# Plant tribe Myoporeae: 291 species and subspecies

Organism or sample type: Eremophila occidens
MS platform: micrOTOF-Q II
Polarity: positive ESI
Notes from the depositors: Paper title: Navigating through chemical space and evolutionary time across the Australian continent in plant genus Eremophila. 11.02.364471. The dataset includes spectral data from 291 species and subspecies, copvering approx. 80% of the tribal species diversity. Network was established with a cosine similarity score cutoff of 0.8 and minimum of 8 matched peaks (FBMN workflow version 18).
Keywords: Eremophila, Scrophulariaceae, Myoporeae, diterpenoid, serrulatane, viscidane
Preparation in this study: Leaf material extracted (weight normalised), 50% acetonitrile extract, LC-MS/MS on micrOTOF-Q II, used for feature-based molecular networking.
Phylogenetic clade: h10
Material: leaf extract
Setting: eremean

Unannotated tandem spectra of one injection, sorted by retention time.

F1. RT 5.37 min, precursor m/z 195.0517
ProductMz|norm. int. (%)
93.0697|100
103.0541|96
105.0684|89
77.0387|77
91.0545|60
79.0537|57
121.0642|49
149.0600|33
111.0435|25
131.0505|21
93.0339|20
97.0319|19
104.0606|19
121.0299|17
132.0547|14
68.9985|13
95.0139|13
139.0400|11

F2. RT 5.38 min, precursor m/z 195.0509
ProductMz|norm. int. (%)
103.0560|100
105.0699|96
91.0539|86
93.0699|79
77.0381|69
121.0626|57
79.0545|51
131.0504|43
111.0436|37
149.0623|26
93.0318|19
121.0307|18
65.0378|17
104.0626|14
83.0146|14
106.0741|13
95.0504|13
95.0107|12

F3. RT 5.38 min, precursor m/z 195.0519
ProductMz|norm. int. (%)
103.0544|100
105.0695|91
91.0539|66
93.0698|62
79.0543|57
77.0394|52
121.0642|52
111.0443|35
131.0476|30
121.0284|25
68.9976|18
149.0595|18
65.0394|13
104.0581|12
83.0133|11
95.0492|11
107.0542|11
69.0322|10

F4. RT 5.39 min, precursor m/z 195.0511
ProductMz|norm. int. (%)
103.0536|100
105.0704|94
77.0379|88
91.0539|70
93.0700|69
79.0533|69
121.0641|62
149.0580|25
131.0503|25
107.0479|24
111.0428|22
121.0287|22
97.0270|17
104.0601|17
67.0541|17
65.0377|15
83.0477|14
95.0520|14

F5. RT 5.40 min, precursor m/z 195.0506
ProductMz|norm. int. (%)
103.0544|100
105.0699|90
79.0536|77
121.0644|71
93.0703|63
91.0535|62
77.0372|58
131.0472|42
111.0438|34
121.0293|25
149.0618|16
93.0343|15
65.0364|14
109.0280|12
97.0292|12
95.0475|11
95.0124|10
106.0733|10

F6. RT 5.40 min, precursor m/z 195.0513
ProductMz|norm. int. (%)
103.0547|100
105.0692|86
93.0691|69
91.0534|64
77.0374|57
79.0540|56
121.0652|45
111.0459|29
131.0503|27
121.0282|24
149.0571|15
97.0296|13
68.9966|13
83.0133|13
106.0697|12
83.0474|11
104.0588|11
95.0486|11

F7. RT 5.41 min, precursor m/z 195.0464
ProductMz|norm. int. (%)
103.0534|100
105.0688|73
93.0694|66
91.0547|49
77.0386|45
121.0630|39
131.0487|36
79.0549|35
111.0432|24
97.0279|17
107.0485|16
121.0282|16
149.0593|12
95.0131|11
83.0124|11
104.0593|10
106.0720|10
65.0393|9

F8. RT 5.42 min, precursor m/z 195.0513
ProductMz|norm. int. (%)
103.0550|100
105.0703|96
77.0383|84
93.0706|78
91.0539|68
121.0653|60
111.0450|42
79.0532|40
121.0277|26
131.0476|24
149.0608|20
104.0604|19
95.0490|18
68.9959|15
97.0281|14
106.0731|14
83.0111|14
83.0485|11

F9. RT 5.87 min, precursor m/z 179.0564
ProductMz|norm. int. (%)
105.0697|100
79.0548|47
91.0530|47
77.0383|36
103.0558|31
67.0544|19
95.0473|18
115.0531|17
95.0849|9
133.0647|9
106.0770|7
68.9962|7
104.0574|7
93.0707|6
85.0270|6
117.0610|6
78.0436|6
107.0851|5

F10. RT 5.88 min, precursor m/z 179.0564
ProductMz|norm. int. (%)
105.0689|100
79.0538|76
91.0541|48
77.0383|42
103.0545|37
95.0493|16
133.0660|16
67.0541|14
93.0675|12
133.1038|10
118.0389|10
106.0736|9
65.0373|7
68.9979|6
97.0335|6
108.0552|5
115.0534|5
116.0700|5

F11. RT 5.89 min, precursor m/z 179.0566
ProductMz|norm. int. (%)
105.0696|100
79.0541|49
91.0516|27
77.0380|25
103.0527|25
95.0516|11
106.0739|8
65.0358|8
67.0538|8
81.0685|6
95.0838|5
104.0589|5
115.0513|5
119.0480|4
93.0691|4
78.0438|4
97.0263|3
69.0317|3

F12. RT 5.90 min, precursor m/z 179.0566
ProductMz|norm. int. (%)
105.0697|100
77.0380|56
79.0530|52
103.0550|29
91.0544|20
67.0534|19
95.0488|12
65.0396|10
133.0691|9
115.0524|8
81.0678|8
106.0747|6
107.0496|6
104.0609|6
133.1004|5
97.0266|5
68.9944|5
108.0564|5

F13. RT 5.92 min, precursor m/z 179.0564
ProductMz|norm. int. (%)
105.0696|100
79.0546|64
77.0369|43
103.0549|33
91.0532|25
67.0535|18
95.0488|17
65.0385|12
68.9967|8
115.0561|7
106.0786|6
95.0871|6
85.0267|5
83.0488|5
109.0659|5
81.0686|5
133.0678|5
66.0452|4

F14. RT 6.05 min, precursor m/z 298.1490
ProductMz|norm. int. (%)
83.0483|100
127.0404|23
209.0800|16
119.0817|12
135.0776|10
91.0553|9
227.0846|8
81.0331|7
121.0641|7
166.1019|7
165.0826|7
107.0851|6
152.0765|6
191.0589|6
210.1094|6
109.0300|6
107.0646|5

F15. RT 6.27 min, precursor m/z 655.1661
ProductMz|norm. int. (%)
347.0732|100
348.0819|21
85.0265|11
129.0516|7
71.0522|5
146.0589|4
129.0733|4
349.0741|3
147.0642|3
86.0320|3

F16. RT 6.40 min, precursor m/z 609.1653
ProductMz|norm. int. (%)
301.0705|100
463.1151|66
464.1169|23
302.0737|18
71.0481|11
303.0758|8
465.1289|6
85.0282|5
129.0524|5
303.0362|4
345.2360|4
86.0376|4
147.0735|4
389.4670|4

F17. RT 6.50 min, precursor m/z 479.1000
ProductMz|norm. int. (%)
317.0654|100
318.0681|22
85.0276|11
127.0385|7
145.0459|5
149.0936|2
81.9834|2
279.1571|2
442.2311|2
235.0351|2
87.0409|2
319.0651|2

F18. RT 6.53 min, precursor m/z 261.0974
ProductMz|norm. int. (%)
105.0331|100
139.0749|92
67.0545|60
105.0692|59
95.0493|47
79.0544|37
97.0300|37
163.0710|30
124.0504|26
121.0660|25
83.0495|24
77.0381|21
169.0993|18
197.0992|18
133.0657|18
187.1120|18
156.0907|17
129.0661|17

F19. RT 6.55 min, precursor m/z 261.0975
ProductMz|norm. int. (%)
139.0748|100
105.0332|92
67.0545|57
95.0498|57
105.0686|56
79.0539|44
121.0638|34
163.0760|28
97.0277|28
197.0972|25
124.0492|24
77.0385|21
123.0437|20
83.0484|18
169.0991|15
107.0841|14
133.0640|14
161.0585|14

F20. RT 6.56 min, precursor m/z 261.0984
ProductMz|norm. int. (%)
105.0334|100
139.0759|93
67.0541|58
95.0496|52
105.0695|45
79.0541|43
121.0645|33
77.0373|24
123.0442|22
124.0526|20
163.0770|20
133.0631|19
197.0942|14
91.0528|13
169.1020|13
83.0478|12
140.0808|11
93.0683|10

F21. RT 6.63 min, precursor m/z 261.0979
ProductMz|norm. int. (%)
139.0748|100
105.0339|87
67.0544|47
105.0683|47
95.0492|45
79.0535|35
121.0648|30
124.0514|26
123.0434|25
77.0388|18
197.0953|17
133.0646|17
163.0747|14
106.0394|13
182.0710|13
135.0786|11
169.1014|11
140.0782|10

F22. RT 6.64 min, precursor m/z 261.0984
ProductMz|norm. int. (%)
139.0758|100
105.0329|82
67.0537|42
105.0688|38
95.0484|34
79.0534|33
124.0518|25
121.0637|23
77.0380|21
133.0651|18
123.0419|16
197.0934|16
163.0758|15
91.0545|12
106.0364|10
135.0802|9
93.0693|8
169.1027|8

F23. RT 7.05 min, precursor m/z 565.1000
ProductMz|norm. int. (%)
317.0630|100
85.0270|22
318.0689|22
97.0305|12
127.0397|10
159.0317|9
231.0542|8
145.0517|7
87.0075|7
452.1926|6
232.1362|6
145.0932|5
300.1939|5

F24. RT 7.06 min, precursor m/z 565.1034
ProductMz|norm. int. (%)
317.0654|100
318.0652|23
145.0455|12
109.0296|10
85.0255|9
159.0310|7
127.0429|6
484.7491|6
99.0375|6
465.2988|5
97.0293|5

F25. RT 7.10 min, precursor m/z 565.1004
ProductMz|norm. int. (%)
317.0642|100
318.0694|17
127.0373|11
145.0480|10
159.0284|9
231.0538|8
109.0315|6
85.0281|5
97.0276|5
105.0141|4
319.0739|4
87.0050|4
81.0307|3
69.0332|3
317.2181|3
113.0930|3
316.6689|3
99.0503|2

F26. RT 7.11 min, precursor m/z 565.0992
ProductMz|norm. int. (%)
317.0634|100
318.0696|12
127.0378|12
159.0281|9
145.0482|7
109.0292|6
231.0537|5
213.0463|4
317.2078|4
85.0282|3
105.0169|3
73.0315|3
317.1718|3
356.2259|3
69.0346|3
99.0422|3
97.0272|3
281.2093|3

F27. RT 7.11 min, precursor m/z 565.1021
ProductMz|norm. int. (%)
317.0664|100
318.0678|19
127.0391|17
145.0504|13
85.0288|9
105.0159|7
81.0313|6
97.0300|6
109.0266|6
159.0287|6
319.0683|5
231.0442|4
299.1769|4
128.0353|3
147.0242|3
383.0746|2
177.0495|2

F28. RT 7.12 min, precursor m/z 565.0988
ProductMz|norm. int. (%)
317.0642|100
127.0360|15
318.0688|12
85.0265|9
109.0266|7
159.0320|6
145.0508|5
69.0330|4
231.0427|4
97.0274|4
128.0454|4
319.0689|4
81.0281|3
105.0203|3
73.0288|2
546.2201|2
100.0502|2
87.0106|2

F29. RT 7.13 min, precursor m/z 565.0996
ProductMz|norm. int. (%)
317.0649|100
318.0674|15
127.0373|15
109.0262|7
85.0274|6
145.0471|6
105.0194|4
231.0483|4
159.0257|4
81.0342|4
147.0248|3
147.0449|3
99.0449|3
148.0287|2
171.0277|2
181.9716|2
69.0310|2
319.0751|2

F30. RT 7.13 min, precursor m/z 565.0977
ProductMz|norm. int. (%)
317.0643|100
318.0700|19
127.0380|16
85.0266|13
159.0268|7
109.0257|5
145.0516|4
105.0181|4
231.0531|3
99.0441|3
146.0490|3
129.0205|3
147.0297|3
163.0522|3
97.0247|2
385.1560|2
